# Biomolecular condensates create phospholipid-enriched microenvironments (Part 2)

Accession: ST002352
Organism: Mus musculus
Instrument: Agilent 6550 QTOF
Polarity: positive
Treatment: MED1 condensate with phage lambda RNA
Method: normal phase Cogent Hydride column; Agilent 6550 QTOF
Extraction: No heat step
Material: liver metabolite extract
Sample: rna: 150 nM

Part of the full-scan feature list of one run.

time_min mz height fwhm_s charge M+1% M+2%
0.57 391.2 4.5e4 3 - - -
0.59 391.3 2.0e5 9 1 27 7
0.59 662.1 1.7e5 5 1 26 -
0.59 371.3 1.4e5 4 1 36 -
0.59 679.1 1.4e5 5 1 27 -
0.59 691.0 6.5e4 5 - - -
0.59 149.0 6.5e4 42 - - -
0.59 187.1 5.7e4 6 - - -
0.59 1007.1 4.3e4 4 - - -
0.59 363.3 3.9e4 4 - - -
0.59 136.1 3.8e4 21 - - -
0.60 293.1 8.4e6 40 1 11 2
0.60 317.1 1.2e6 9 1 2 2
0.60 346.0 5.1e5 8 1 14 3
0.60 419.1 3.0e5 16 1 28 4
0.60 650.1 2.8e5 5 1 23 7
0.60 609.1 2.5e5 16 1 23 5
0.60 89.1 1.9e5 3 - - -
0.60 318.1 1.4e5 9 1 16 -
0.60 638.1 1.2e5 18 1 27 -
0.60 235.1 1.0e5 19 1 11 -
0.60 129.1 8.4e4 6 - - -
0.60 451.1 8.3e4 14 1 26 -
0.60 978.1 7.5e4 4 1 42 -
0.60 433.1 7.4e4 17 1 28 -
0.60 420.1 7.3e4 16 1 18 -
0.60 342.0 7.1e4 9 1 20 -
0.60 110.1 6.0e4 17 - - -
0.60 954.1 5.9e4 13 1 39 -
0.60 925.2 5.6e4 11 1 39 -
0.60 271.2 5.5e4 4 - - -
0.60 229.1 4.5e4 17 - - -
0.60 355.0 4.4e4 13 - - -
0.60 437.1 4.4e4 13 - - -
0.60 966.2 4.1e4 5 - - -
0.60 325.3 4.1e4 4 - - -
0.60 344.0 3.9e4 9 - - -
0.62 269.2 9.2e4 4 1 23 -
0.62 297.2 6.9e4 8 - - -
0.62 327.3 6.0e4 6 - - -
0.62 371.3 6.0e4 27 - - -
0.62 327.2 4.4e4 5 - - -
0.64 307.1 3.1e6 40 - - -
0.64 89.1 2.3e5 19 - - -
0.64 292.1 1.8e5 40 - - -
0.65 285.2 5.9e4 7 - - -
0.67 313.3 9.2e4 12 - - -
0.67 283.2 6.5e4 8 1 14 -
0.67 313.2 5.8e4 8 - - -
0.69 131.1 6.3e4 41 - - -
0.69 186.1 4.4e4 19 - - -
0.70 201.1 4.8e5 18 1 16 -
0.70 255.2 7.9e4 17 1 20 -
0.70 61.0 6.6e4 18 - - -
0.70 237.1 4.9e4 41 - - -
0.70 382.0 4.3e4 17 - - -
0.72 269.2 1.1e5 12 1 23 -
0.72 269.2 7.9e4 11 - - -
0.72 327.3 6.8e4 22 - - -
0.72 299.2 5.7e4 14 1 27 -
0.74 313.2 9.5e4 17 - - -
0.74 299.2 8.1e4 41 - - -
0.75 255.2 9.5e4 42 1 24 -
0.77 200.1 5.0e4 25 - - -
0.79 308.1 3.8e5 40 1 18 2
0.79 160.1 8.8e4 40 - - -
0.80 257.2 5.8e4 17 - - -
0.80 338.3 4.3e4 41 - - -
0.84 264.1 8.7e4 40 1 22 -
0.87 491.3 1.9e5 8 1 33 6
0.87 346.3 3.8e4 19 1 28 -
0.89 660.3 4.7e4 9 1 35 -
0.89 335.0 3.8e4 11 - - -
0.90 646.3 4.8e4 10 1 34 -
0.92 415.2 1.1e5 40 1 23 -
0.92 257.2 6.5e4 19 - - -
0.94 355.3 4.3e4 42 - - -
0.94 328.3 4.3e4 27 - - -
0.94 316.2 4.0e4 22 - - -
0.95 654.3 1.1e5 25 1 36 9
0.95 313.3 1.0e5 24 - - -
0.95 327.3 7.9e4 26 - - -
0.95 283.2 7.8e4 39 1 24 -
0.95 475.3 6.8e4 8 1 33 -
0.95 492.3 6.5e4 8 1 32 -
0.95 311.3 6.2e4 42 - - -
0.95 346.3 4.3e4 7 - - -
0.95 637.3 4.1e4 39 1 38 -
0.97 269.2 1.1e5 21 1 23 -
0.97 532.4 8.5e4 6 1 41 -
0.97 297.3 7.9e4 23 1 29 -
0.97 341.3 6.9e4 29 1 17 -
0.97 330.3 5.6e4 35 1 22 -
0.97 565.3 5.0e4 6 1 42 -
0.97 343.3 4.9e4 26 1 31 19
0.97 468.4 4.4e4 7 1 23 25
0.97 512.4 4.2e4 5 - - -
0.97 388.3 3.7e4 10 - - -
0.98 504.3 1.4e6 5 1 30 5
0.98 487.3 2.8e5 6 1 30 6
0.98 545.4 8.1e4 6 1 37 12
1.00 432.2 5.7e4 41 - - -
1.00 344.3 4.0e4 32 1 23 -
1.00 316.3 3.8e4 10 - - -
1.00 181.1 3.7e4 9 - - -
1.02 374.3 4.2e4 28 - - -
1.02 316.3 3.8e4 10 - - -
1.03 60.0 1.5e5 43 - - -
1.12 496.3 8.1e4 9 1 33 13
1.12 229.1 5.2e4 40 - - -
1.13 313.3 1.1e5 11 - - -
1.13 341.3 6.9e4 7 - - -
1.13 344.3 4.4e4 15 1 24 -
1.13 360.3 4.2e4 26 1 33 -
1.13 286.2 4.2e4 26 - - -
1.13 287.2 3.8e4 40 - - -
1.15 327.3 8.4e4 13 1 19 -
1.15 257.2 7.0e4 23 1 23 -
1.15 301.2 6.0e4 40 1 19 18
1.15 314.3 5.0e4 40 - - -
1.17 255.2 1.0e5 23 1 23 -
1.17 382.0 9.2e4 13 - - -
1.17 353.2 7.3e4 41 1 15 -
1.17 246.2 5.1e4 40 - - -
1.17 195.1 4.9e4 41 - - -
1.17 369.3 4.4e4 41 1 29 -
1.17 346.3 4.3e4 11 1 26 -
1.17 358.3 4.0e4 42 - - -
1.17 388.3 3.7e4 15 1 33 -
1.18 227.2 8.5e4 42 1 18 -
1.18 297.2 8.4e4 42 1 29 -
1.18 341.3 7.6e4 5 1 22 -
1.18 213.2 6.6e4 42 1 19 -
1.18 243.2 6.0e4 40 - - -
1.18 257.2 6.0e4 18 1 26 -
1.18 342.3 4.4e4 42 - - -
1.18 374.3 4.3e4 13 1 27 -
1.18 372.3 4.3e4 43 1 26 -
1.18 370.3 4.3e4 41 - - -
1.18 325.3 4.2e4 37 1 24 -
1.18 353.3 3.8e4 13 1 28 -
1.18 209.2 3.7e4 41 - - -
1.20 331.1 1.9e5 16 1 22 10
1.20 269.2 1.3e5 12 1 15 -
1.20 313.3 1.1e5 5 1 19 -
1.20 241.2 1.1e5 40 1 21 -
1.20 285.2 1.0e5 38 1 21 -
1.20 299.3 9.7e4 26 1 20 -
1.20 297.3 9.0e4 14 1 27 -
1.20 241.2 8.7e4 41 1 26 -
1.20 283.3 8.3e4 33 1 27 -
1.20 227.2 8.3e4 40 1 19 -
1.20 271.2 8.2e4 41 1 18 -
1.20 271.2 7.8e4 37 1 18 -
1.20 285.2 7.7e4 42 1 28 -
1.20 59.1 7.6e4 41 - - -
1.20 213.1 6.8e4 40 1 19 -
1.20 315.3 6.4e4 40 1 25 -
1.20 355.3 6.1e4 41 - - -
1.20 329.1 5.8e4 12 1 29 -
1.20 329.3 5.4e4 40 1 31 -
1.20 325.3 5.4e4 41 1 19 -
1.20 330.3 5.3e4 6 - - -
1.20 343.3 5.2e4 15 1 30 -
1.20 371.3 5.2e4 15 1 27 22
1.20 341.3 5.1e4 42 1 33 -
1.20 311.3 5.0e4 41 1 28 -
1.20 287.2 5.0e4 40 1 23 19
1.20 276.2 4.8e4 40 1 20 -
1.20 339.3 4.7e4 36 1 30 -
1.20 300.3 4.6e4 28 - - -
1.20 123.1 4.5e4 41 - - -
1.20 357.3 4.4e4 40 - - -
1.20 260.2 4.4e4 38 - - -
1.20 243.2 4.3e4 40 - - -
1.20 181.1 4.1e4 9 - - -
1.20 316.3 3.9e4 9 - - -
1.22 251.0 1.8e5 10 - - -
1.22 315.1 1.5e5 12 1 11 -
1.22 199.1 4.4e4 41 - - -
1.23 464.3 6.7e4 8 1 33 -
1.25 1056.8 2.9e5 10 1 65 23
1.25 1084.9 2.7e5 12 1 67 24
1.25 1070.8 2.0e5 12 1 66 24
1.25 1042.8 1.5e5 9 1 60 22
1.25 1028.8 1.4e5 6 1 62 22
1.25 742.6 6.4e4 5 1 50 -
1.25 1014.8 5.6e4 6 1 60 -
1.27 714.6 2.3e6 9 1 44 10
1.27 686.6 2.0e6 10 1 42 9
1.27 700.6 1.4e6 8 1 44 10
1.27 672.5 6.6e5 10 1 42 10
1.27 728.6 5.8e5 5 1 46 12
1.27 944.7 9.0e4 5 1 56 18
1.27 972.8 6.4e4 6 1 58 -
1.27 958.8 5.8e4 5 1 55 -
1.27 853.4 5.4e4 6 1 60 -
1.27 930.7 5.1e4 5 1 59 -
1.27 916.7 4.9e4 6 1 60 -
1.27 525.4 4.7e4 11 - - -
1.28 869.4 2.4e6 9 1 55 16
1.28 658.5 5.8e5 11 1 40 10
1.28 539.4 1.2e5 10 1 37 8
1.28 644.5 1.2e5 11 1 39 10
1.28 511.4 8.4e4 11 - - -
1.30 663.5 8.9e6 7 1 45 9
1.30 680.5 5.3e5 7 1 46 13
1.30 1342.9 1.6e5 5 1 91 -
1.30 630.5 7.9e4 10 1 36 10
1.30 1344.9 6.9e4 5 1 51 -
1.30 1325.9 5.0e4 5 1 96 -
1.32 885.4 1.2e6 9 1 57 18
1.32 623.4 1.1e5 5 1 44 -
1.32 1345.6 5.5e4 6 1 30 -
1.32 586.4 5.2e4 6 1 37 21
1.33 902.4 3.3e5 9 1 56 17
1.33 399.3 8.5e4 7 1 25 -
1.33 654.3 7.7e4 9 1 36 -
1.33 557.4 6.7e4 8 1 36 -
1.33 574.5 5.4e4 8 1 39 -
1.33 529.4 3.9e4 7 - - -
1.35 721.5 2.0e5 9 1 48 14
1.35 647.5 1.8e5 8 1 49 12
1.35 473.3 1.5e5 5 1 48 25
1.35 420.3 1.5e5 6 1 15 -
1.35 391.3 1.3e5 7 - - -
1.35 338.3 9.0e4 5 - - -
1.35 927.4 6.4e4 12 1 57 -
1.35 423.3 4.7e4 6 - - -
1.35 546.4 3.8e4 7 1 33 -
1.35 442.3 3.8e4 5 - - -
1.36 1098.9 1.1e5 14 1 70 27
1.36 1112.9 1.1e5 14 1 70 28
1.36 769.6 1.0e5 9 1 58 -
1.36 583.4 4.1e4 6 1 56 -
1.38 369.1 2.3e6 5 1 21 3
1.38 438.3 1.3e5 5 1 17 -
1.38 149.0 7.0e4 7 - - -
1.38 427.2 6.3e4 5 1 28 -
1.38 339.3 4.8e4 5 - - -
1.38 313.2 4.5e4 5 - - -
1.38 386.2 3.8e4 8 - - -
1.38 421.2 3.7e4 4 - - -
1.40 502.3 9.3e5 4 1 30 7
1.40 485.3 7.6e5 5 1 30 6
1.40 543.3 1.4e5 5 1 37 -
1.40 327.1 6.0e4 4 1 20 -
1.40 297.2 5.0e4 12 - - -
1.40 337.2 4.4e4 5 - - -
1.40 427.2 3.9e4 7 1 45 -
1.42 452.3 2.8e5 5 1 22 -
1.42 392.3 1.4e5 5 - - -
1.43 393.3 1.5e7 6 1 25 3
1.43 376.3 6.2e6 6 1 21 3
1.43 751.5 3.2e5 5 1 46 -
1.43 434.3 1.3e5 9 1 27 -
1.43 768.5 1.1e5 5 - - -
1.43 421.3 6.4e4 11 1 22 -
1.43 256.2 6.2e4 5 - - -
1.43 414.2 3.9e4 5 - - -
1.45 366.4 1.9e5 5 1 24 -
1.45 198.2 1.8e5 3 1 16 19
1.45 211.2 8.5e4 4 1 22 -
1.45 272.2 4.8e4 8 - - -
1.45 703.7 4.3e4 10 - - -
1.47 338.3 1.3e7 9 1 22 3
1.47 226.2 2.2e6 7 1 14 -
1.47 228.2 1.6e6 7 1 14 1
1.47 675.7 1.4e6 9 1 47 13
1.47 244.2 8.0e5 7 1 15 -
1.47 208.2 3.3e5 8 - - -
1.47 209.2 2.7e5 7 1 17 -
1.47 444.4 1.8e5 9 - - -
1.47 771.6 1.3e5 5 1 57 16
1.47 191.1 1.3e5 8 1 17 -
1.47 173.1 1.0e5 8 - - -
1.47 254.2 1.0e5 8 - - -
1.47 193.2 6.9e4 7 - - -
1.47 163.1 6.7e4 7 - - -
1.47 1000.8 6.5e4 11 1 70 -
1.47 355.3 6.0e4 5 - - -
1.47 321.3 5.8e4 9 - - -
1.47 224.2 4.4e4 7 - - -
1.47 424.3 4.2e4 12 1 40 -
1.47 175.1 3.7e4 8 - - -
1.48 310.3 2.9e5 7 1 19 27
1.48 242.2 9.5e4 12 - - -
1.48 308.3 9.3e4 7 1 19 -
1.48 284.3 6.2e4 6 - - -
1.48 673.7 5.9e4 9 - - -
1.48 647.6 5.7e4 9 - - -
1.48 242.2 5.7e4 8 - - -
1.48 95.1 4.6e4 18 - - -
1.50 352.3 1.2e6 7 1 8 -
1.50 354.3 5.6e5 5 1 24 -
1.50 415.2 1.2e5 11 1 25 -
1.50 334.3 1.1e5 9 1 30 -
1.50 212.2 3.8e4 7 - - -
1.51 387.2 7.4e5 6 1 23 4
1.51 404.2 3.4e5 6 1 25 5
1.51 445.3 6.4e4 10 1 28 -
1.51 432.2 6.1e4 11 1 33 -
1.51 409.3 4.4e4 6 - - -
1.53 336.3 1.6e6 6 1 19 -
1.53 348.3 6.4e4 5 1 27 -
1.53 412.4 5.3e4 6 1 29 -
1.53 319.3 5.1e4 7 1 23 -
1.55 368.3 1.7e5 11 1 28 14
1.55 448.4 6.5e4 4 - - -
1.55 269.2 4.7e4 12 1 26 -
1.56 370.3 3.0e5 7 1 28 8
1.56 384.3 5.0e4 12 1 34 -
1.56 297.2 4.9e4 11 1 29 -
1.56 298.3 4.8e4 5 - - -
1.56 400.3 4.6e4 7 1 28 -
1.58 394.4 1.6e5 6 1 29 -
1.58 350.3 1.3e5 10 1 26 -
1.58 492.4 6.5e4 4 - - -
1.58 296.3 5.5e4 6 - - -
1.58 269.2 5.0e4 12 1 25 -
1.58 377.3 4.7e4 5 1 25 -
1.58 241.2 4.4e4 16 - - -
1.58 283.2 4.3e4 10 1 28 -
1.60 372.3 2.0e5 5 1 23 11
1.60 386.3 1.2e5 6 1 26 16
1.60 256.2 1.1e5 4 1 21 28
1.60 255.2 5.5e4 13 - - -
1.60 280.3 4.5e4 8 - - -
1.61 380.3 5.9e4 5 1 18 -
1.61 361.2 4.2e4 5 - - -
1.63 317.1 2.7e5 14 1 5 -
1.63 229.2 1.7e5 11 1 11 -
1.63 382.0 1.0e5 14 1 15 -
1.63 466.4 5.8e4 5 1 33 -
1.63 420.3 5.8e4 5 - - -
1.63 193.2 5.0e4 10 - - -
1.63 384.0 4.3e4 13 - - -
1.63 536.4 4.0e4 3 - - -
1.63 286.2 3.8e4 7 - - -
1.65 438.4 2.8e5 5 1 27 -
1.65 353.3 6.5e4 6 - - -
1.65 452.4 5.9e4 5 1 15 -
1.65 272.2 4.9e4 10 - - -
1.65 401.2 4.4e4 6 - - -
1.66 251.0 5.0e5 12 1 3 -
1.66 214.2 1.3e5 5 1 14 -
1.66 59.1 1.0e5 8 - - -
1.66 654.3 7.2e4 51 1 39 -
1.66 552.5 5.5e4 3 - - -
1.66 437.4 4.5e4 6 - - -
1.66 388.3 4.0e4 7 - - -
1.66 201.1 3.9e4 13 - - -
1.68 362.1 3.0e5 3 1 15 19
1.68 181.0 2.1e5 4 1 6 14
1.68 208.0 2.0e5 5 - - -
1.68 424.4 1.3e5 5 1 11 -
1.68 198.1 7.6e4 4 - - -
1.68 471.4 7.5e4 4 - - -
1.68 200.2 6.2e4 3 - - -
1.68 179.0 5.3e4 4 - - -
1.68 239.1 5.2e4 4 - - -
1.68 279.1 4.9e4 4 - - -
1.68 502.4 4.7e4 4 - - -
1.68 453.4 4.5e4 5 1 35 -
1.68 258.2 3.9e4 9 1 21 -
1.70 482.4 3.8e5 4 1 13 -
1.70 468.4 1.5e5 4 1 28 -
1.70 510.4 7.5e4 4 - - -
1.70 496.4 7.2e4 4 - - -
1.70 540.4 7.1e4 4 - - -
1.70 464.3 4.8e4 8 1 31 -
1.70 546.4 4.8e4 4 - - -
1.71 570.5 3.6e5 4 - - -
1.71 526.4 3.5e5 3 1 30 -
1.71 512.4 1.4e5 4 - - -
1.71 556.4 1.1e5 4 - - -
1.71 343.3 6.1e4 4 - - -
1.73 614.5 1.1e5 7 1 35 -
1.75 315.1 7.1e5 10 1 11 -
1.75 210.1 3.1e5 5 - - -
1.76 533.3 2.3e6 4 1 27 8
1.76 480.3 1.4e6 4 1 27 7
1.76 498.3 8.0e5 4 1 29 8
1.76 516.3 6.1e5 4 1 29 -
1.76 462.3 3.0e5 4 1 30 -
1.76 554.3 2.3e5 4 1 28 -
1.76 531.3 1.4e5 4 1 33 -
1.76 514.3 1.3e5 4 - - -
1.76 264.1 1.1e5 22 - - -
1.76 1031.6 9.6e4 4 - - -
1.76 466.2 9.4e4 3 - - -
1.76 516.2 8.8e4 4 - - -
1.76 590.3 8.0e4 5 - - -
1.76 496.3 5.7e4 3 - - -
1.76 538.3 3.9e4 5 - - -
1.79 292.1 3.8e5 24 - - -
1.79 228.2 1.5e5 16 1 18 -
1.79 808.4 1.0e5 6 1 39 -
1.79 600.5 5.3e4 5 - - -
1.79 257.2 4.3e4 116 - - -
